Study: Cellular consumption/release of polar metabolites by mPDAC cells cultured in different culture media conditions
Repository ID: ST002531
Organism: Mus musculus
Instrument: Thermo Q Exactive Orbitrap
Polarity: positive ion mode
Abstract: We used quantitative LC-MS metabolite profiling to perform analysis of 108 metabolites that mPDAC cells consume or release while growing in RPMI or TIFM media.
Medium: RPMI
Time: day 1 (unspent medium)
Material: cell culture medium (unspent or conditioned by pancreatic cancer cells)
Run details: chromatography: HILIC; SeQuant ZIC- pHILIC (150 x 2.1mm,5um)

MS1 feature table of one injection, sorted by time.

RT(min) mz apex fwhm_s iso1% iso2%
10.45 393.211 1.5e5 11 - -
10.45 250.890 1.5e5 20 - -
10.45 254.115 1.4e5 15 - -
10.45 159.619 1.3e5 12 - -
10.45 464.234 1.3e5 12 - -
10.45 196.081 1.1e5 14 - -
10.45 271.429 1.1e5 8 - -
10.45 140.854 1.0e5 12 - -
10.45 102.385 9.4e4 19 - -
10.45 125.920 9.0e4 12 - -
10.45 121.251 8.2e4 12 - -
10.45 93.018 7.8e4 14 - -
10.45 85.204 7.5e4 9 - -
10.47 183.121 5.5e5 13 - -
10.47 153.067 4.5e5 13 - -
10.47 175.060 4.0e5 13 - -
10.47 148.067 3.4e5 11 - -
10.47 159.560 3.3e5 20 - -
10.47 212.140 3.3e5 64 - -
10.47 153.066 2.9e5 9 - -
10.47 74.060 2.8e5 58 - -
10.47 293.124 2.5e5 9 - -
10.47 259.141 2.1e5 17 - -
10.47 638.257 2.0e5 11 - -
10.47 138.114 1.8e5 11 - -
10.47 90.092 1.8e5 53 - -
10.47 149.058 1.5e5 13 - -
10.47 341.049 1.4e5 14 - -
10.47 469.811 1.3e5 14 - -
10.47 98.825 1.2e5 6 - -
10.47 131.034 1.2e5 9 - -
10.47 327.130 1.2e5 12 - -
10.47 136.106 1.2e5 17 - -
10.47 437.016 1.1e5 19 - -
10.47 89.071 1.1e5 9 - -
10.47 115.953 1.1e5 14 - -
10.47 138.044 1.0e5 6 - -
10.47 74.852 1.0e5 9 - -
10.47 312.403 9.3e4 19 - -
10.47 176.484 9.3e4 11 - -
